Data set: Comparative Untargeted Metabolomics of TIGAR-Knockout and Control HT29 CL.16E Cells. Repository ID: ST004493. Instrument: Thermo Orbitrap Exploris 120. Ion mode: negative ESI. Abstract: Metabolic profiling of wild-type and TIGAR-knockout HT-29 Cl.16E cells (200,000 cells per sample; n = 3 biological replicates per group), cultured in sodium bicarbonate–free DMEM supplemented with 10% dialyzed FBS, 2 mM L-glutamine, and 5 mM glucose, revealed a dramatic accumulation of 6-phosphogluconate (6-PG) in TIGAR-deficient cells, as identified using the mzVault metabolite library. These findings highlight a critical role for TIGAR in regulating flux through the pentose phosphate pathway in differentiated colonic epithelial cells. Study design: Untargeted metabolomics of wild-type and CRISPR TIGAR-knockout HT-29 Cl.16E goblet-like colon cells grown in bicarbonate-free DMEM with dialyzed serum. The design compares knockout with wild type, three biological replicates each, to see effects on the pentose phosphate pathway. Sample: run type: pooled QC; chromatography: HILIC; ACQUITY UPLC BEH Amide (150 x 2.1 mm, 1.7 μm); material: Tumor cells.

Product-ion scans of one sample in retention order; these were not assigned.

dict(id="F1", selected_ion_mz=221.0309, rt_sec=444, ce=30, mz=np.array([56.9957, 72.9697, 80.0117, 95.9856, 178.9837, 179.9837, 196.9945, 202.0788, 203.0858, 221.0306]), rel=np.array([100, 26, 5, 8, 67, 4, 7, 13, 7, 67]))

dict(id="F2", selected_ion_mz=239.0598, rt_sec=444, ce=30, mz=np.array([60.9931, 72.9698, 74.9678, 91.0221, 95.9858, 201.0715, 202.0788, 203.0861, 223.0284, 224.0289]), rel=np.array([9, 69, 35, 6, 9, 8, 55, 26, 100, 11]))

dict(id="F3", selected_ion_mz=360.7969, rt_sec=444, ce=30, mz=np.array([83.9471, 201.0710, 202.0788, 202.1021, 203.0866, 220.8871, 222.8849, 228.7555, 238.8616]), rel=np.array([3, 10, 100, 6, 50, 39, 28, 3, 6]))

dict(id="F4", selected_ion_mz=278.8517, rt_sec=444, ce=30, mz=np.array([117.8879, 201.0716, 202.0788, 203.0865, 220.8872, 221.8929, 222.8856, 232.2694]), rel=np.array([3, 14, 100, 49, 21, 4, 43, 3]))

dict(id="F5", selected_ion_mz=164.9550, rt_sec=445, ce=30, mz=np.array([97.9694, 98.9632, 121.0295, 121.8684, 147.0449, 149.0093, 164.9548]), rel=np.array([1, 21, 5, 1, 1, 3, 100]))

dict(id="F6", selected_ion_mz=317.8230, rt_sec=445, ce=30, mz=np.array([201.0709, 202.0788, 203.0861]), rel=np.array([10, 100, 48]))

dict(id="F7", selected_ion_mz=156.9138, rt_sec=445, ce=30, mz=np.array([41.9987, 45.0000, 72.9699, 74.9938, 78.9591, 109.9817, 113.0612, 150.9816]), rel=np.array([18, 14, 16, 100, 25, 15, 44, 18]))

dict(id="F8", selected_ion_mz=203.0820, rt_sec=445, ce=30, mz=np.array([50.0188, 68.0278, 133.9827, 201.0712]), rel=np.array([26, 20, 26, 100]))

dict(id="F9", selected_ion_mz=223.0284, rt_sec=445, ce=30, mz=np.array([56.9958, 72.9697, 74.9681, 126.0560, 179.9834, 180.9810, 201.0719, 202.0788, 203.0861, 223.0282]), rel=np.array([21, 3, 3, 10, 2, 3, 9, 61, 30, 100]))

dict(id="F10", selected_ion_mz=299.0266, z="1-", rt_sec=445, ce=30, mz=np.array([107.0903, 201.0723, 202.0788, 202.1023, 203.0863, 269.9500, 282.9953, 283.9954, 299.0271]), rel=np.array([3, 15, 100, 5, 50, 4, 38, 5, 47]))

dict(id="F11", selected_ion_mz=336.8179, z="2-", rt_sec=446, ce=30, mz=np.array([201.0715, 202.0788, 203.0859, 236.8611]), rel=np.array([13, 100, 43, 26]))

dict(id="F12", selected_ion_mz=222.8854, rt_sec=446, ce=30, mz=np.array([56.9958, 72.9697, 74.9677, 113.9129, 179.9846, 180.9823, 201.0712, 202.0788, 203.0864, 222.8858]), rel=np.array([43, 9, 7, 3, 8, 3, 11, 100, 42, 56]))
